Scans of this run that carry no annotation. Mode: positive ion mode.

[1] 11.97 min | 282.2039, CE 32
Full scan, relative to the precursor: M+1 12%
250.178 : 100,
282.204 : 61

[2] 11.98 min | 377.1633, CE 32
56.965 : 22,
135.004 : 5,
139.007 : 8,
151.008 : 7,
161.019 : 6,
199.036 : 7,
219.034 : 7,
229.093 : 11,
237.044 : 36,
247.100 : 35,
255.055 : 6,
261.084 : 13,
265.111 : 30,
269.112 : 35,
279.090 : 34,
283.132 : 5,
297.103 : 10,
301.151 : 5,
327.132 : 9,
345.137 : 100,
349.177 : 12,
349.416 : 5,
359.232 : 29,
363.148 : 73,
375.178 : 9

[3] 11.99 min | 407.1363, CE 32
131.001 : 4,
140.983 : 6,
182.993 : 9,
183.029 : 4,
184.001 : 11,
185.011 : 4,
199.023 : 4,
201.001 : 5,
201.039 : 5,
213.034 : 5,
235.061 : 4,
241.070 : 4,
247.042 : 13,
263.058 : 6,
265.067 : 5,
271.112 : 5,
279.072 : 7,
281.067 : 8,
297.079 : 4,
299.078 : 4,
303.094 : 4,
315.103 : 5,
319.143 : 6,
322.105 : 6,
333.108 : 4,
345.171 : 4,
351.120 : 11,
353.115 : 6,
357.194 : 17,
361.127 : 5,
371.131 : 43,
375.204 : 37,
387.119 : 4,
389.140 : 78,
393.194 : 10,
407.134 : 100

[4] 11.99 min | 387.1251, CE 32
55.935 : 7,
71.929 : 2,
72.937 : 8,
119.086 : 2,
144.959 : 8,
165.971 : 3,
166.979 : 3,
178.980 : 6,
182.975 : 4,
189.038 : 8,
199.005 : 5,
206.003 : 3,
206.973 : 3,
207.011 : 6,
208.989 : 3,
223.006 : 7,
261.058 : 8,
263.073 : 5,
279.068 : 30,
285.147 : 7,
296.067 : 3,
297.083 : 6,
343.137 : 12,
355.187 : 100,
361.146 : 11,
369.121 : 12,
373.171 : 36,
387.128 : 26

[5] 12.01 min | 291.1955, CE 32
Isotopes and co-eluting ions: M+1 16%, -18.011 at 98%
55.055 : 12,
57.070 : 11,
67.054 : 14,
79.055 : 17,
81.070 : 15,
91.054 : 40,
93.070 : 28,
95.086 : 13,
105.070 : 54,
107.086 : 14,
117.069 : 17,
119.086 : 63,
121.101 : 31,
129.070 : 15,
131.086 : 22,
133.101 : 42,
135.116 : 14,
143.086 : 12,
145.101 : 16,
147.080 : 42,
147.117 : 16,
149.097 : 15,
161.097 : 32,
161.133 : 16,
165.091 : 14,
171.116 : 12,
175.113 : 13,
179.107 : 13,
203.180 : 22,
217.197 : 11,
218.867 : 25,
227.180 : 17,
245.190 : 63,
247.205 : 100,
263.200 : 50,
273.184 : 95

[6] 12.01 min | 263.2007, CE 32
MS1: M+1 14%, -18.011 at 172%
55.055 : 5,
57.070 : 13,
67.055 : 6,
79.054 : 9,
81.070 : 9,
84.960 : 7,
91.055 : 12,
93.070 : 15,
95.086 : 10,
105.070 : 22,
107.086 : 11,
109.102 : 7,
119.086 : 34,
121.101 : 12,
131.086 : 7,
133.101 : 28,
135.117 : 9,
147.081 : 14,
147.117 : 16,
157.102 : 6,
161.096 : 14,
161.133 : 10,
165.092 : 6,
171.117 : 6,
174.901 : 6,
175.112 : 11,
179.110 : 13,
193.128 : 11,
203.180 : 31,
207.119 : 9,
208.884 : 6,
221.135 : 7,
227.182 : 9,
245.190 : 20,
248.904 : 7,
263.203 : 100

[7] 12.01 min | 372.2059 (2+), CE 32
77.724 : 5,
81.070 : 8,
93.070 : 7,
95.085 : 6,
119.601 : 5,
227.178 : 8,
229.195 : 7,
245.188 : 6,
263.200 : 26,
271.211 : 6,
299.202 : 10,
302.780 : 6,
303.164 : 19,
317.211 : 13,
318.183 : 6,
321.173 : 14,
345.182 : 6,
354.195 : 40,
354.696 : 10,
355.168 : 16,
358.195 : 14,
374.170 : 10,
390.163 : 22,
391.180 : 100,
392.182 : 15,
409.189 : 16

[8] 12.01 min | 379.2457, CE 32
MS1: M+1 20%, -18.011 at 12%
81.069 : 1,
135.005 : 1,
199.035 : 1,
201.048 : 1,
269.113 : 2,
271.130 : 1,
295.134 : 1,
347.159 : 1,
359.178 : 1,
361.174 : 13,
361.246 : 6,
377.191 : 7,
379.251 : 100

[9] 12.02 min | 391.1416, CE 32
56.965 : 6,
149.024 : 12,
165.022 : 14,
167.037 : 6,
171.032 : 3,
179.038 : 4,
182.999 : 3,
183.033 : 16,
184.002 : 4,
185.012 : 6,
185.049 : 6,
193.018 : 4,
197.049 : 4,
203.024 : 3,
221.047 : 11,
222.059 : 5,
223.064 : 3,
237.042 : 4,
239.060 : 13,
240.068 : 4,
247.105 : 14,
263.098 : 4,
265.071 : 6,
265.116 : 6,
283.125 : 4,
301.151 : 5,
303.164 : 41,
321.174 : 29,
329.177 : 6,
337.153 : 4,
347.193 : 10,
355.159 : 28,
359.189 : 4,
373.168 : 100,
373.278 : 3,
377.193 : 14

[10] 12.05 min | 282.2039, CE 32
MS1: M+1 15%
250.178 : 100,
264.188 : 1,
282.204 : 62

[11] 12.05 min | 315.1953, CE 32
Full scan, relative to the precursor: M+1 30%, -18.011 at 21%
69.070 : 5,
81.070 : 6,
84.960 : 6,
91.054 : 5,
93.070 : 8,
117.070 : 5,
119.084 : 5,
121.066 : 5,
129.070 : 5,
131.085 : 8,
133.065 : 5,
143.086 : 5,
145.064 : 5,
147.081 : 5,
157.102 : 11,
159.081 : 11,
169.100 : 6,
171.080 : 5,
171.116 : 7,
173.096 : 6,
183.117 : 6,
185.095 : 13,
185.131 : 5,
195.114 : 5,
199.112 : 11,
203.104 : 5,
213.127 : 12,
217.121 : 5,
231.138 : 11,
239.149 : 5,
255.171 : 5,
257.153 : 7,
279.174 : 11,
297.185 : 45,
301.058 : 12,
315.198 : 100

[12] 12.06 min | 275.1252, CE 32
84.960 : 97,
105.070 : 36,
117.070 : 46,
119.086 : 29,
129.070 : 48,
131.085 : 100,
145.101 : 58,
147.116 : 37,
157.103 : 30,
159.117 : 35,
173.096 : 29,
215.179 : 59,
220.882 : 45,
229.076 : 44,
243.092 : 37,
257.117 : 59,
257.188 : 90,
260.898 : 61

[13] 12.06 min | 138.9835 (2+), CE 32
66.146 : 70,
66.450 : 75,
129.606 : 75,
217.095 : 100

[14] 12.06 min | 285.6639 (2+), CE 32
84.960 : 100,
99.044 : 30,
117.869 : 17,
130.087 : 24,
162.112 : 21,
234.154 : 22,
238.873 : 43,
256.884 : 43,
271.120 : 65,
271.892 : 28,
535.150 : 19

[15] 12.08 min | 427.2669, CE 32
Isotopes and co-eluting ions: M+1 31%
55.908 : 2,
80.948 : 2,
148.841 : 3,
231.030 : 2,
269.050 : 2,
391.154 : 3,
427.269 : 100

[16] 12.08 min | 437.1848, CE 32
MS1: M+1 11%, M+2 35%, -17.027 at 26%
223.102 : 30,
329.141 : 42,
347.153 : 41,
391.181 : 100,
409.194 : 87

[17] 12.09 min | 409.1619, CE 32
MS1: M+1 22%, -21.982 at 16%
59.050 : 6,
232.933 : 6,
391.170 : 17,
409.157 : 100

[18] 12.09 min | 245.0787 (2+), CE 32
50.822 : 10,
70.065 : 20,
84.960 : 24,
92.653 : 13,
102.948 : 19,
113.035 : 23,
115.598 : 12,
118.994 : 11,
131.086 : 36,
157.101 : 14,
161.097 : 16,
183.912 : 100,
199.026 : 17,
199.943 : 31,
201.026 : 37,
201.924 : 24,
202.875 : 36,
203.881 : 22,
212.945 : 23,
213.040 : 27,
213.960 : 35,
217.032 : 27,
217.861 : 15,
217.954 : 46,
218.870 : 60,
220.885 : 46,
227.181 : 18,
231.041 : 75,
231.970 : 21,
248.929 : 17,
485.077 : 12

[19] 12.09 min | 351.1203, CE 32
78.931 : 13,
202.873 : 50,
218.868 : 58,
220.884 : 59,
258.865 : 17,
304.941 : 51,
315.194 : 18,
322.958 : 65,
333.210 : 36,
351.121 : 100

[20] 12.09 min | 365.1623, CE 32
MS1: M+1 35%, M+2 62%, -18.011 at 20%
161.134 : 54,
202.875 : 29,
218.868 : 82,
220.886 : 19,
315.191 : 27,
336.932 : 100,
347.153 : 35

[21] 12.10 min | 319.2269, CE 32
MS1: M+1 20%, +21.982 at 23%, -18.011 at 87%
67.054 : 14,
81.070 : 10,
91.054 : 9,
93.070 : 13,
95.086 : 13,
105.070 : 12,
107.086 : 9,
109.101 : 9,
111.081 : 10,
117.070 : 10,
119.086 : 12,
121.065 : 7,
121.102 : 8,
129.071 : 7,
131.086 : 17,
133.065 : 10,
133.101 : 8,
145.101 : 10,
147.081 : 9,
147.117 : 11,
157.102 : 7,
161.134 : 8,
171.116 : 7,
173.131 : 13,
185.133 : 12,
189.128 : 9,
202.873 : 12,
203.142 : 17,
218.869 : 14,
220.885 : 22,
255.210 : 8,
273.222 : 21,
275.202 : 7,
283.207 : 18,
301.217 : 100,
319.229 : 84

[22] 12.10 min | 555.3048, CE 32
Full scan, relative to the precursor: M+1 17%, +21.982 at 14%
86.096 : 7,
125.000 : 5,
184.074 : 100,
555.313 : 2

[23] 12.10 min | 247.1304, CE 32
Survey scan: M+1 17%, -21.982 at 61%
84.960 : 15,
121.101 : 6,
146.823 : 4,
158.928 : 14,
171.007 : 16,
183.912 : 9,
184.911 : 18,
186.926 : 9,
189.017 : 22,
200.946 : 5,
201.017 : 15,
201.083 : 4,
202.922 : 7,
203.033 : 16,
204.936 : 7,
205.012 : 5,
214.918 : 7,
214.960 : 5,
215.029 : 5,
218.955 : 9,
219.026 : 39,
219.091 : 14,
232.928 : 21,
233.043 : 30,
247.128 : 100

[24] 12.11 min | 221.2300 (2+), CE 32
57.070 : 19,
67.054 : 10,
71.086 : 15,
72.081 : 9,
81.070 : 7,
83.085 : 9,
84.960 : 31,
85.101 : 8,
90.977 : 12,
95.085 : 19,
99.081 : 10,
102.115 : 15,
105.069 : 8,
107.085 : 10,
109.101 : 12,
112.112 : 43,
118.981 : 17,
119.086 : 10,
123.045 : 9,
129.139 : 100,
144.996 : 12,
146.166 : 8,
147.013 : 9,
156.996 : 8,
160.987 : 10,
161.012 : 26,
161.133 : 15,
163.006 : 58,
175.007 : 50,
175.148 : 9,
203.143 : 10,
203.223 : 38,
207.015 : 20,
239.056 : 8,
291.545 : 7,
296.294 : 15

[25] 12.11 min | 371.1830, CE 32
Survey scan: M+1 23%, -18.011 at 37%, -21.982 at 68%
191.061 : 2,
202.873 : 4,
322.953 : 3,
343.903 : 2,
353.169 : 7,
371.180 : 100

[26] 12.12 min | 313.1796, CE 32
81.070 : 4,
91.054 : 39,
149.023 : 22,
171.080 : 4,
184.074 : 18,
202.874 : 6,
218.867 : 6,
229.121 : 5,
237.127 : 6,
278.944 : 6,
281.051 : 17,
283.030 : 10,
295.170 : 10,
296.953 : 9,
297.032 : 5,
299.061 : 100,
300.065 : 7,
313.178 : 61

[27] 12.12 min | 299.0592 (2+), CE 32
83.842 : 12,
84.960 : 45,
132.240 : 13,
133.100 : 13,
169.102 : 19,
171.117 : 13,
183.116 : 18,
187.111 : 13,
201.126 : 27,
215.145 : 26,
239.181 : 14,
255.173 : 14,
267.030 : 16,
267.092 : 17,
281.051 : 41,
281.190 : 53,
283.049 : 29,
285.039 : 54,
301.060 : 100,
378.171 : 14,
524.273 : 14

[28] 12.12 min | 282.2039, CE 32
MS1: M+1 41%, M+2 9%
250.178 : 100,
282.205 : 59

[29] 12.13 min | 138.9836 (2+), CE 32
64.493 : 100

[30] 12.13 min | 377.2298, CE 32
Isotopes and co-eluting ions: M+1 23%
359.219 : 1,
377.230 : 100

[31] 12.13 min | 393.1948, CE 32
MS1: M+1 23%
56.965 : 2,
151.006 : 1,
153.022 : 2,
157.016 : 1,
165.022 : 1,
167.037 : 1,
169.017 : 1,
170.995 : 2,
171.033 : 1,
174.990 : 2,
181.018 : 2,
185.011 : 1,
185.049 : 1,
189.006 : 2,
199.028 : 1,
223.062 : 4,
225.082 : 3,
241.075 : 6,
243.091 : 4,
249.081 : 2,
267.092 : 4,
277.077 : 1,
295.087 : 1,
303.164 : 4,
305.185 : 11,
319.156 : 2,
321.132 : 6,
323.192 : 3,
331.155 : 3,
339.164 : 1,
347.156 : 2,
349.172 : 2,
357.173 : 12,
375.184 : 51,
379.207 : 5,
393.196 : 100

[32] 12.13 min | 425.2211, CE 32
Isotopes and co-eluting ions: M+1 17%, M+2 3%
181.017 : 1,
223.062 : 3,
225.081 : 2,
241.074 : 4,
243.092 : 3,
249.083 : 1,
267.095 : 2,
277.078 : 1,
303.167 : 2,
305.184 : 6,
323.180 : 2,
331.150 : 2,
339.167 : 1,
349.176 : 1,
357.174 : 9,
375.185 : 34,
393.195 : 100,
407.209 : 2,
411.205 : 33,
425.224 : 6

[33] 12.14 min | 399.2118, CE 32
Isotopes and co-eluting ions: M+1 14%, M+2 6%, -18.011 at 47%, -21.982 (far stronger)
62.982 : 1,
173.056 : 1,
281.110 : 1,
299.125 : 6,
341.206 : 3,
359.221 : 5,
363.190 : 5,
381.201 : 61,
381.284 : 1,
399.212 : 100

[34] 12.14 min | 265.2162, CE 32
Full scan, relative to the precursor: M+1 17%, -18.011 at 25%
55.054 : 7,
67.054 : 79,
69.070 : 10,
79.054 : 9,
81.070 : 100,
83.085 : 7,
84.960 : 7,
93.070 : 20,
95.086 : 91,
107.086 : 15,
109.101 : 37,
119.085 : 7,
121.101 : 26,
123.117 : 41,
131.086 : 9,
133.101 : 9,
135.080 : 7,
135.117 : 26,
137.133 : 31,
145.102 : 10,
147.117 : 9,
149.097 : 7,
149.133 : 18,
151.149 : 10,
159.117 : 13,
163.111 : 14,
173.132 : 11,
177.128 : 15,
181.123 : 11,
195.143 : 20,
202.985 : 9,
209.127 : 18,
220.996 : 12,
223.150 : 7,
229.196 : 7,
247.209 : 9

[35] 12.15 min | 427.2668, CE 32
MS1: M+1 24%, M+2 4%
395.160 : 3,
409.213 : 1,
413.182 : 1,
427.268 : 100

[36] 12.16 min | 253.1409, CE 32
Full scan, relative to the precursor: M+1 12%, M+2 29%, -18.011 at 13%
64.911 : 1,
84.960 : 7,
98.985 : 2,
131.087 : 1,
155.086 : 2,
160.131 : 1,
163.007 : 2,
169.101 : 5,
175.004 : 2,
183.117 : 3,
197.132 : 4,
206.924 : 1,
211.146 : 1,
221.152 : 12,
225.156 : 1,
238.944 : 4,
253.141 : 100

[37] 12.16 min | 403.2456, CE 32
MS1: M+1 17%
52.904 : 2,
272.050 : 2,
371.149 : 31,
389.154 : 12,
403.250 : 100

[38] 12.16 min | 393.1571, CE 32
132.997 : 7,
149.024 : 6,
150.030 : 6,
167.039 : 5,
170.999 : 4,
171.034 : 4,
186.000 : 7,
187.009 : 14,
189.008 : 6,
205.020 : 10,
211.007 : 7,
223.069 : 6,
225.085 : 4,
241.077 : 13,
243.092 : 7,
267.077 : 16,
285.103 : 4,
303.167 : 9,
305.183 : 21,
321.142 : 14,
323.188 : 5,
349.184 : 5,
357.171 : 26,
361.187 : 11,
375.185 : 100,
379.197 : 24

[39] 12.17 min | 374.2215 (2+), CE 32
93.796 : 32,
93.810 : 22,
357.207 : 100,
392.180 : 34

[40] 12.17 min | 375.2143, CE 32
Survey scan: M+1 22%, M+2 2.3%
357.203 : 4,
375.214 : 100

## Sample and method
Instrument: Thermo Q Exactive HF-X Orbitrap
Preparation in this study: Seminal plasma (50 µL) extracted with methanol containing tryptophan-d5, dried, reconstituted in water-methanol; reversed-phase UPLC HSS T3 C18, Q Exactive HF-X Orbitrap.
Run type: pooled QC
Sample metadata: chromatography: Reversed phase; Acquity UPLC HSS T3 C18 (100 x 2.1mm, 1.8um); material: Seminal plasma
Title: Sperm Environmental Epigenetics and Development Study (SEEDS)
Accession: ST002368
